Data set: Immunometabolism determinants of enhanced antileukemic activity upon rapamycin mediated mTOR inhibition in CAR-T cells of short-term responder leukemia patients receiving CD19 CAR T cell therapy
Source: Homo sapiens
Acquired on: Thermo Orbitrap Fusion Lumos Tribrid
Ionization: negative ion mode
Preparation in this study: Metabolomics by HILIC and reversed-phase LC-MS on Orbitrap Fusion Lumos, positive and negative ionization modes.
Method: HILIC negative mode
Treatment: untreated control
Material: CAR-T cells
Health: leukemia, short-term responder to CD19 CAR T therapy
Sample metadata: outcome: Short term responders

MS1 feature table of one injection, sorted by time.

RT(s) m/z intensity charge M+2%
127 287.970 6.7e4 - -
127 187.061 5.6e4 - -
127 234.158 4.3e4 - -
128 379.252 1.1e5 - -
128 128.035 6.3e4 - -
129 166.051 2.5e5 - -
129 173.004 7.3e4 - -
130 92.928 5.1e4 - -
130 103.013 4.1e4 - -
130 156.945 5.6e5 - -
130 285.888 1.7e5 - -
130 116.933 1.3e5 - -
130 160.911 1.0e5 - -
130 337.236 9.0e4 - -
130 199.098 8.1e4 - -
130 401.034 6.3e4 - -
130 110.976 4.2e4 - -
131 159.066 2.1e5 - -
131 195.049 1.9e5 - -
131 229.145 9.8e4 - -
131 213.077 5.4e4 - -
131 194.989 4.3e4 - -
132 302.010 4.1e4 - -
133 133.992 1.0e5 - -
133 275.150 5.2e4 - -
133 213.186 4.3e4 - -
133 214.145 2.0e5 - -
133 221.082 1.6e5 - -
134 238.913 5.0e4 - -
134 83.025 9.8e4 - -
135 156.001 1.1e5 - -
136 112.999 2.5e5 - -
136 305.987 5.6e4 - -
136 125.036 5.3e4 - -
136 298.047 4.4e4 - -
136 286.888 4.1e4 - -
137 263.940 4.6e5 - -
137 116.933 1.2e5 - -
137 271.963 1.0e5 - -
137 375.179 9.5e4 - -
137 317.161 5.1e4 - -
137 254.031 5.1e4 - -
137 116.935 4.2e4 - -
137 313.239 5.7e4 - -
137 225.796 5.4e4 - -
137 193.087 4.1e4 - -
138 257.176 7.2e4 - -
138 288.029 5.9e4 - -
138 258.864 5.7e4 - -
139 131.035 9.2e4 - -
140 234.081 8.4e4 - -
140 212.911 4.3e4 - -
140 333.156 4.1e4 - -
141 288.989 1.4e5 - -
141 264.940 7.5e4 - -
141 130.957 6.5e4 - -
141 283.192 4.7e4 - -
141 217.108 4.5e4 - -
141 366.271 4.3e4 - -
141 355.045 4.2e4 - -
141 114.949 1.9e5 - -
141 310.174 9.7e4 - -
142 116.933 1.3e5 - -
142 97.041 5.9e4 - -
142 160.935 1.8e5 - -
142 196.994 1.8e5 - -
142 352.213 1.8e5 - -
142 485.000 9.2e4 - -
142 474.965 9.1e4 - -
142 255.197 6.3e4 - -
142 325.166 5.1e4 - -
143 221.031 7.0e4 - -
143 328.168 5.1e4 - -
143 311.223 4.2e4 - -
143 112.040 4.8e4 - -
143 225.113 4.1e4 - -
144 283.963 4.7e4 - -
145 114.921 5.2e4 - -
145 112.981 7.8e4 - -
145 83.050 4.4e4 - -
146 116.924 9.7e4 - -
146 112.989 1.3e5 - -
147 87.009 5.0e5 1 -
147 116.933 1.3e5 - -
147 248.582 7.1e4 - -
147 173.046 6.4e4 - -
147 133.051 4.7e4 - -
149 179.054 4.8e5 1 -
149 365.267 1.6e5 - -
149 419.257 9.5e4 - -
149 112.982 8.7e4 - -
149 158.933 7.0e4 - -
149 278.987 5.5e4 - -
149 116.925 9.4e4 - -
149 327.164 4.5e4 - -
150 114.921 5.5e4 - -
151 257.078 5.4e4 - -
151 116.933 1.6e5 - -
151 241.072 4.4e4 - -
152 298.047 5.1e4 - -
152 299.187 4.1e4 - -
153 158.933 8.1e4 - -
153 200.129 5.8e4 - -
154 131.035 1.5e5 - -
154 187.098 1.2e5 - -
154 158.947 1.0e5 - -
154 125.097 4.5e4 - -
156 222.158 1.0e5 - -
156 273.134 6.5e4 - -
156 288.024 5.6e4 - -
156 341.270 4.5e4 - -
156 216.078 4.5e4 - -
156 172.088 4.2e4 - -
156 391.226 6.6e4 - -
157 137.028 4.3e4 - -
158 113.994 1.2e5 - -
158 114.921 6.1e4 - -
158 112.990 1.2e5 - -
158 127.897 9.2e4 - -
158 158.061 7.1e4 - -
158 764.525 4.2e4 - -
159 243.160 1.8e5 - -
159 761.583 1.7e5 1 -
159 145.087 8.7e4 - -
159 239.970 4.8e4 - -
159 255.124 4.2e4 - -
160 227.093 8.1e4 - -
160 105.019 4.8e4 - -
160 135.060 9.8e4 - -
161 210.884 4.4e4 - -
161 101.024 5.7e5 - -
161 314.133 5.8e4 - -
161 738.509 5.0e4 - -
162 123.902 5.6e5 - -
162 349.106 1.5e5 - -
162 112.990 1.3e5 - -
162 105.955 8.2e4 - -
162 212.835 7.7e4 - -
162 163.941 6.8e4 - -
162 172.098 5.1e4 - -
162 208.054 5.0e4 - -
162 132.868 5.2e5 - -
162 147.947 4.9e5 - -
162 201.958 4.6e5 - -
162 147.030 4.4e5 - -
162 134.865 3.9e5 - -
162 150.056 2.8e5 - -
162 125.900 2.6e5 - -
162 116.934 2.0e5 - -
162 160.943 1.4e5 - -
162 298.015 1.3e5 - -
162 183.006 1.3e5 - -
162 122.061 4.9e4 - -
162 159.887 4.9e4 - -
162 271.192 4.9e4 - -
162 373.150 4.8e4 - -
163 149.061 3.7e5 1 -
163 313.129 3.1e5 - -
163 227.129 9.0e4 - -
163 356.104 8.1e4 - -
163 138.056 6.0e4 - -
163 114.921 5.5e4 - -
163 202.958 4.8e4 - -
163 214.033 4.4e4 - -
164 102.028 1.8e5 - -
164 211.059 1.6e5 - -
164 112.991 1.1e5 - -
164 376.125 4.5e4 - -
164 351.103 5.0e4 - -
164 295.085 4.1e4 - -
165 242.498 6.2e4 - -
165 207.051 5.8e5 - -
165 114.920 6.0e4 - -
166 287.979 2.9e5 - -
166 112.982 1.0e5 - -
166 241.083 8.0e4 - -
166 88.004 7.0e4 - -
166 237.091 4.4e4 - -
166 131.060 4.1e4 - -
167 100.004 7.9e4 - -
168 131.035 5.0e5 - -
168 223.798 1.8e5 - -
168 182.955 1.3e5 - -
168 740.525 1.7e5 1 19
168 112.990 1.3e5 - -
168 266.161 9.3e4 - -
168 180.034 9.3e4 - -
168 307.104 6.3e4 - -
168 185.004 5.1e4 - -
168 288.029 4.9e4 - -
168 293.195 4.1e4 - -
169 103.957 1.9e5 - -
169 405.268 5.2e4 - -
169 164.035 4.2e4 - -
170 103.004 3.0e5 - -
171 214.833 8.7e4 - -
171 121.972 6.0e4 - -
171 180.957 3.1e5 - -
171 136.863 1.6e5 - -
171 221.801 1.4e5 - -
171 225.796 1.2e5 - -
171 247.843 8.4e4 - -
171 245.845 7.9e4 - -
171 246.984 5.8e4 - -
171 210.884 5.4e4 - -
171 288.024 5.0e4 - -
172 248.080 2.2e5 - -
172 154.947 7.7e4 - -
172 299.114 4.4e4 - -
172 452.411 4.1e4 - -
172 118.927 3.4e5 - -
172 160.937 2.5e5 - -
172 116.924 7.9e4 - -
172 158.931 6.0e4 - -
173 116.925 9.0e4 - -
173 158.933 8.3e4 - -
173 232.979 4.9e4 - -
173 497.168 4.3e4 - -
173 311.223 4.3e4 - -
173 241.072 4.1e4 - -
173 172.958 3.1e5 - -
173 288.030 4.7e4 - -
173 136.040 4.5e4 - -
173 257.103 4.3e4 - -
174 327.180 1.1e5 - -
174 254.961 6.8e4 - -
174 750.544 5.7e4 - -
174 197.093 5.4e4 - -
174 773.535 4.9e4 - -
175 165.019 5.8e5 1 -
175 136.967 7.7e4 - -
175 417.211 4.1e4 - -
175 149.945 2.2e5 - -
175 232.925 1.8e5 - -
175 135.895 9.9e4 - -
175 115.015 6.2e4 - -
176 116.925 1.0e5 - -
176 112.982 9.6e4 - -
176 88.015 5.6e4 - -
176 776.556 4.6e4 - -
176 114.921 5.8e4 - -
176 249.186 5.3e4 - -
176 337.311 4.9e4 - -
177 136.122 1.4e5 - -
177 126.056 4.7e4 - -
177 327.191 4.3e4 - -
177 132.900 4.2e4 - -
177 163.133 1.3e5 - -
177 222.049 5.0e4 - -
178 212.033 1.5e5 - -
178 105.960 8.1e4 - -
178 775.550 7.8e4 - -
179 116.934 1.9e5 - -
179 112.990 1.5e5 - -
179 158.946 9.9e4 - -
179 158.946 9.7e4 - -
179 214.030 5.4e4 - -
179 144.067 7.1e4 - -
179 182.997 4.1e4 - -
180 182.811 4.4e4 - -
181 239.053 4.9e4 - -
181 86.025 1.6e5 - -
182 178.815 4.1e5 - -
182 176.817 2.5e5 - -
182 747.520 2.0e5 1 -
182 146.046 1.1e5 - -
182 174.056 6.1e4 - -
183 112.982 8.6e4 - -
183 722.515 8.1e4 - -
183 158.931 6.2e4 - -
183 288.029 4.2e4 - -
183 182.998 4.1e4 - -
184 120.071 6.5e4 - -
184 172.098 4.5e4 - -
184 204.086 1.0e5 - -
184 121.078 7.7e4 - -
184 341.180 5.2e4 - -
186 133.085 1.2e5 - -
186 257.734 6.0e4 - -
186 265.750 4.7e4 - -
186 112.989 1.4e5 - -
186 258.782 5.0e4 - -
186 305.679 4.6e4 - -
187 269.746 6.8e4 - -
187 180.813 2.0e5 - -
187 267.748 9.2e4 - -
188 176.056 2.5e5 - -
188 202.860 2.2e5 - -
188 116.010 1.8e5 - -
188 375.100 9.5e4 - -
188 137.024 8.6e4 - -
188 177.075 7.3e4 - -
188 247.119 6.6e4 - -
188 766.540 6.5e4 - -
188 259.968 5.3e4 - -
188 260.997 4.2e4 - -
188 159.077 4.1e4 - -
188 204.858 8.3e4 - -
188 259.731 5.7e4 - -
190 116.035 4.1e5 - -
191 220.835 4.6e4 - -
191 301.683 6.8e4 - -
191 162.841 5.1e4 - -
191 218.837 4.1e4 - -
192 224.763 5.7e5 - -
192 186.114 1.4e5 - -
192 136.878 6.7e4 - -
192 172.040 4.9e4 - -
192 163.941 4.4e4 - -
192 216.898 4.3e4 - -
192 307.900 2.5e5 - -
192 78.921 2.4e5 - -
192 309.897 2.4e5 1 -
192 255.983 2.3e5 - -
192 226.761 1.3e5 - -
192 165.894 9.5e4 - -
192 313.696 6.6e4 - -
192 158.845 4.6e4 - -
193 78.917 1.2e5 - -
193 163.897 1.1e5 - -
194 167.852 4.2e5 - -
194 200.862 1.4e5 - -
195 181.842 7.8e4 - -
195 162.920 6.6e4 - -
195 171.848 2.0e5 - -
195 179.844 8.1e4 - -
195 311.698 5.7e4 - -
195 88.988 4.1e4 - -
196 220.767 3.1e5 - -
196 257.981 2.1e5 - -
196 182.825 1.2e5 - -
196 160.843 1.0e5 - -
196 218.896 7.3e4 - -
196 303.681 9.6e4 - -
196 138.875 5.5e4 - -
196 176.850 4.1e4 - -
197 256.967 5.7e5 - -
198 258.965 5.8e5 - -
198 373.102 1.0e5 - -
198 184.823 7.1e4 - -
198 160.922 6.9e4 - -
198 267.950 6.4e4 - -
198 185.845 5.0e4 - -
198 174.907 4.9e4 - -
198 124.122 4.4e4 - -
198 271.978 1.1e5 - -
199 112.993 4.5e4 - -
199 273.976 1.2e5 - -
201 355.055 7.5e4 - -
201 114.921 5.5e4 - -
204 178.044 6.5e4 - -
204 341.270 4.3e4 - -
204 217.108 4.2e4 - -
205 375.031 8.7e4 - -
205 121.014 4.1e4 - -
205 249.186 4.2e4 - -
206 158.942 8.4e4 - -
206 214.021 7.9e4 - -
206 88.988 4.2e4 - -
207 71.014 2.8e5 - -
207 285.979 1.2e5 - -
207 151.040 1.1e5 - -
207 132.038 9.1e4 - -
207 208.984 4.1e4 - -
208 116.924 7.6e4 - -
208 244.976 4.6e4 - -
208 122.970 4.5e4 - -
209 117.019 3.0e5 - -
209 150.049 4.6e4 - -
209 325.166 4.1e4 - -
210 237.062 3.2e5 - -
210 88.012 7.0e4 - -
211 131.071 1.5e5 - -
211 346.000 1.1e5 - -
211 90.028 5.4e4 - -
211 305.987 5.2e4 - -
211 216.078 4.5e4 - -
211 215.014 4.6e5 - -
211 326.188 3.3e5 - -
212 121.030 5.2e5 - -
212 160.937 2.2e5 - -
212 116.933 2.2e5 - -
212 461.313 6.8e4 - -
212 471.224 4.4e4 - -
212 291.970 4.2e4 - -
213 288.013 2.5e5 - -
213 288.009 2.4e5 - -
213 164.050 1.1e5 - -
213 240.036 8.8e4 - -
213 214.833 6.1e4 - -
213 288.024 5.8e4 - -
213 212.835 5.5e4 - -
213 283.283 4.6e4 - -
213 239.971 4.3e4 - -
213 342.091 2.2e5 - -
215 114.921 5.8e4 - -
215 142.944 4.1e4 - -
216 136.048 6.5e4 - -
217 220.046 8.8e4 - -
217 163.942 7.8e4 - -
